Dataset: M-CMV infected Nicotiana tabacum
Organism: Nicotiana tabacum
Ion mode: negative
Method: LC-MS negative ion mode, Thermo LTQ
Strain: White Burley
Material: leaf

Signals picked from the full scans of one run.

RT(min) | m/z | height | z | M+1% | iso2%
1.56 | 727.2 | 2.5e3 | 1 | 28 | -
1.56 | 382.2 | 2.3e3 | - | - | -
1.56 | 528.9 | 1.2e3 | - | - | -
1.56 | 330.4 | 1.0e3 | - | - | -
1.57 | 419.0 | 2.5e3 | - | - | -
1.57 | 469.2 | 1.1e3 | - | - | -
1.57 | 431.1 | 1.1e3 | - | - | -
1.57 | 827.2 | 1.0e3 | 1 | 55 | -
1.58 | 138.0 | 8.5e3 | - | - | -
1.58 | 249.1 | 3.5e3 | - | - | -
1.58 | 295.1 | 1.3e3 | - | - | -
1.58 | 423.2 | 1.1e3 | - | - | -
1.58 | 971.5 | 1.0e3 | - | - | -
1.59 | 972.1 | 1.0e3 | - | - | -
1.60 | 207.1 | 9.3e3 | 1 | 22 | -
1.60 | 250.9 | 9.2e3 | 1 | 21 | -
1.60 | 339.1 | 6.1e3 | 1 | 35 | 20
1.60 | 433.2 | 4.8e3 | - | - | -
1.60 | 362.0 | 4.1e3 | 1 | 22 | -
1.60 | 621.3 | 3.6e3 | 1 | 32 | -
1.60 | 355.1 | 2.9e3 | - | - | -
1.60 | 321.2 | 2.9e3 | 1 | 26 | -
1.60 | 236.7 | 2.2e3 | - | - | -
1.60 | 382.9 | 2.2e3 | - | - | -
1.60 | 335.0 | 2.0e3 | 1 | 36 | -
1.60 | 399.2 | 1.6e3 | 1 | 39 | -
1.60 | 337.1 | 1.2e3 | - | - | -
1.60 | 92.3 | 8.9e3 | - | - | -
1.60 | 269.2 | 2.3e3 | - | - | -
1.60 | 170.1 | 2.3e3 | - | - | -
1.60 | 196.1 | 1.5e3 | - | - | -
1.60 | 268.1 | 1.1e3 | - | - | -
1.61 | 194.2 | 1.1e3 | - | - | -
1.62 | 414.8 | 6.0e3 | 1 | 26 | -
1.62 | 176.1 | 3.6e3 | - | - | -
1.62 | 175.0 | 2.6e3 | - | - | -
1.62 | 377.1 | 1.6e3 | 1 | 27 | -
1.62 | 319.3 | 1.3e3 | - | - | -
1.62 | 216.2 | 1.3e3 | - | - | -
1.62 | 437.2 | 9.9e2 | - | - | -
1.63 | 260.4 | 1.9e3 | - | - | -
1.63 | 421.1 | 1.8e3 | 1 | 21 | -
1.63 | 380.3 | 1.8e3 | - | - | -
1.63 | 414.1 | 1.0e3 | - | - | -
1.63 | 257.1 | 2.5e3 | - | - | -
1.63 | 666.3 | 2.4e3 | 1 | 37 | -
1.63 | 281.2 | 2.2e3 | - | - | -
1.63 | 373.2 | 2.0e3 | - | - | -
1.63 | 307.1 | 1.6e3 | - | - | -
1.63 | 387.3 | 1.4e3 | - | - | -
1.63 | 316.2 | 1.3e3 | - | - | -
1.64 | 229.1 | 3.0e3 | - | - | -
1.64 | 337.2 | 1.4e3 | - | - | -
1.64 | 325.2 | 1.3e3 | - | - | -
1.64 | 387.0 | 1.3e3 | - | - | -
1.64 | 379.1 | 1.1e3 | - | - | -
1.66 | 446.2 | 6.0e3 | - | - | -
1.66 | 291.1 | 2.7e3 | - | - | -
1.66 | 110.1 | 1.1e3 | - | - | -
1.67 | 357.1 | 5.9e3 | 1 | 25 | -
1.67 | 424.1 | 2.9e3 | 1 | 26 | -
1.67 | 178.3 | 2.4e3 | - | - | -
1.67 | 231.0 | 2.3e3 | - | - | -
1.67 | 497.4 | 1.3e3 | - | - | -
1.67 | 356.2 | 1.3e3 | - | - | -
1.67 | 266.1 | 3.6e3 | - | - | -
1.68 | 309.0 | 4.2e3 | 1 | 21 | 20
1.68 | 154.0 | 2.7e3 | - | - | -
1.69 | 301.0 | 6.2e3 | - | - | -
1.69 | 430.3 | 4.1e3 | 1 | 23 | 14
1.69 | 236.3 | 2.2e3 | - | - | -
1.70 | 369.1 | 3.0e3 | 1 | 24 | -
1.70 | 304.1 | 2.5e3 | - | - | -
1.70 | 344.3 | 1.0e3 | - | - | -
1.71 | 251.1 | 4.0e3 | - | - | -
1.71 | 529.2 | 2.8e3 | - | - | -
1.71 | 571.2 | 2.1e3 | 1 | 24 | -
1.71 | 384.2 | 2.0e3 | - | - | -
1.71 | 433.2 | 1.2e3 | - | - | -
1.72 | 373.2 | 3.0e3 | - | - | -
1.72 | 367.2 | 2.7e3 | - | - | -
1.72 | 274.2 | 1.0e3 | - | - | -
1.72 | 350.5 | 1.0e3 | - | - | -
1.72 | 328.1 | 9.4e3 | 1 | 33 | -
1.72 | 352.2 | 1.4e3 | - | - | -
1.73 | 201.1 | 7.4e3 | 1 | 17 | -
1.73 | 351.1 | 2.9e3 | - | - | -
1.73 | 355.1 | 2.3e3 | - | - | -
1.73 | 190.2 | 1.9e3 | - | - | -
1.74 | 431.1 | 1.6e3 | - | - | -
1.75 | 217.1 | 3.9e3 | - | - | -
1.75 | 301.1 | 2.7e3 | - | - | -
1.75 | 515.2 | 2.5e3 | 1 | 35 | -
1.75 | 429.3 | 2.3e3 | - | - | -
1.75 | 257.1 | 2.0e3 | - | - | -
1.75 | 333.2 | 1.6e3 | - | - | -
1.75 | 657.3 | 1.3e3 | - | - | -
1.76 | 372.1 | 8.2e3 | - | - | -
1.76 | 187.0 | 7.5e3 | 1 | 19 | -
1.76 | 243.2 | 3.3e3 | - | - | -
1.76 | 244.1 | 2.1e3 | - | - | -
1.76 | 403.2 | 1.4e3 | - | - | -
1.76 | 435.2 | 1.1e3 | - | - | -
1.77 | 339.2 | 6.6e3 | 1 | 19 | -
1.77 | 385.2 | 3.7e3 | 1 | 36 | -
1.77 | 337.2 | 1.1e3 | - | - | -
1.78 | 447.2 | 4.6e3 | 1 | 25 | -
1.78 | 275.0 | 1.0e3 | - | - | -
1.79 | 233.1 | 3.1e3 | 1 | 19 | -
1.79 | 293.1 | 2.6e3 | 1 | 24 | -
1.79 | 262.3 | 1.4e3 | - | - | -
1.80 | 263.1 | 1.7e3 | - | - | -
1.81 | 258.2 | 7.5e3 | 1 | 21 | -
1.81 | 317.2 | 3.5e3 | - | - | -
1.81 | 318.4 | 2.5e3 | - | - | -
1.81 | 245.0 | 1.9e3 | - | - | -
1.81 | 353.2 | 1.4e3 | 1 | 37 | -
1.81 | 289.1 | 1.4e3 | - | - | -
1.81 | 371.2 | 1.2e3 | - | - | -
1.81 | 389.2 | 1.6e3 | 1 | 33 | -
1.82 | 504.3 | 7.5e3 | 1 | 39 | 9
1.82 | 287.1 | 2.6e3 | - | - | -
1.83 | 111.3 | 3.4e3 | - | - | -
1.83 | 385.2 | 2.7e3 | - | - | -
1.83 | 572.2 | 1.1e3 | - | - | -
1.84 | 429.1 | 2.9e3 | - | - | -
1.84 | 473.3 | 1.3e3 | 1 | 30 | -
1.85 | 268.1 | 1.1e3 | - | - | -
1.85 | 243.0 | 3.5e3 | - | - | -
1.85 | 313.1 | 1.6e3 | - | - | -
1.86 | 301.2 | 3.3e3 | - | - | -
1.86 | 86.2 | 2.7e3 | - | - | -
1.86 | 381.2 | 2.5e3 | - | - | -
1.87 | 387.3 | 1.8e3 | - | - | -
1.87 | 295.1 | 1.5e3 | - | - | -
1.87 | 487.4 | 1.1e3 | - | - | -
1.88 | 284.9 | 5.9e3 | 1 | 16 | -
1.88 | 433.2 | 3.0e3 | 1 | 35 | -
1.88 | 299.2 | 2.4e3 | - | - | -
1.88 | 329.1 | 1.8e3 | - | - | -
1.88 | 335.3 | 1.1e3 | - | - | -
1.88 | 303.1 | 1.1e3 | - | - | -
1.89 | 504.2 | 5.6e3 | 1 | 31 | 7
1.89 | 345.2 | 4.4e3 | - | - | -
1.89 | 232.1 | 2.0e3 | - | - | -
1.89 | 311.2 | 1.5e3 | 1 | 24 | -
1.90 | 346.1 | 2.1e3 | - | - | -
1.90 | 292.1 | 1.1e3 | - | - | -
1.91 | 279.0 | 3.7e3 | - | - | -
1.91 | 230.0 | 3.1e3 | - | - | -
1.91 | 244.1 | 3.0e3 | - | - | -
1.91 | 385.2 | 2.8e3 | - | - | -
1.91 | 229.1 | 2.7e3 | - | - | -
1.91 | 399.2 | 2.1e3 | 1 | 33 | -
1.91 | 384.2 | 2.0e3 | - | - | -
1.91 | 452.2 | 1.8e3 | 1 | 38 | -
1.91 | 398.4 | 1.8e3 | - | - | -
1.91 | 373.3 | 1.7e3 | - | - | -
1.91 | 239.0 | 1.5e3 | - | - | -
1.91 | 382.2 | 1.5e3 | - | - | -
1.91 | 342.0 | 1.5e3 | - | - | -
1.91 | 218.1 | 1.5e3 | - | - | -
1.91 | 509.2 | 1.4e3 | 1 | 45 | -
1.91 | 540.5 | 1.2e3 | - | - | -
1.91 | 451.2 | 1.1e3 | - | - | -
1.92 | 289.2 | 2.2e3 | - | - | -
1.92 | 228.1 | 1.8e3 | - | - | -
1.92 | 242.1 | 1.7e3 | - | - | -
1.92 | 411.2 | 1.6e3 | 1 | 39 | -
1.92 | 240.1 | 1.5e3 | - | - | -
1.92 | 352.3 | 1.2e3 | - | - | -
1.92 | 274.1 | 1.1e3 | - | - | -
1.92 | 458.3 | 1.0e3 | - | - | -
1.93 | 307.2 | 5.5e3 | 1 | 18 | -
1.93 | 254.5 | 3.0e3 | - | - | -
1.93 | 231.0 | 2.1e3 | - | - | -
1.93 | 265.2 | 1.6e3 | - | - | -
1.93 | 273.1 | 9.9e2 | - | - | -
1.93 | 235.0 | 2.8e3 | - | - | -
1.93 | 236.8 | 2.4e3 | - | - | -
1.93 | 271.1 | 1.0e3 | - | - | -
1.94 | 369.1 | 5.3e3 | 1 | 32 | 26
1.94 | 328.9 | 4.5e3 | 1 | 34 | -
1.94 | 351.2 | 3.0e3 | - | - | -
1.94 | 111.1 | 3.0e3 | - | - | -
1.94 | 225.9 | 2.7e3 | - | - | -
1.94 | 270.2 | 2.7e3 | - | - | -
1.94 | 344.2 | 1.8e3 | - | - | -
1.94 | 247.2 | 1.3e3 | - | - | -
1.94 | 435.2 | 1.3e3 | - | - | -
1.94 | 362.3 | 1.2e3 | - | - | -
1.95 | 222.1 | 5.9e3 | - | - | -
1.95 | 516.3 | 4.6e3 | - | - | -
1.95 | 387.3 | 4.0e3 | - | - | -
1.95 | 236.0 | 3.9e3 | - | - | -
1.95 | 248.1 | 3.6e3 | - | - | -
1.95 | 132.2 | 3.5e3 | - | - | -
1.95 | 449.2 | 2.7e3 | 1 | 44 | -
1.95 | 383.1 | 2.4e3 | - | - | -
1.95 | 209.9 | 2.3e3 | - | - | -
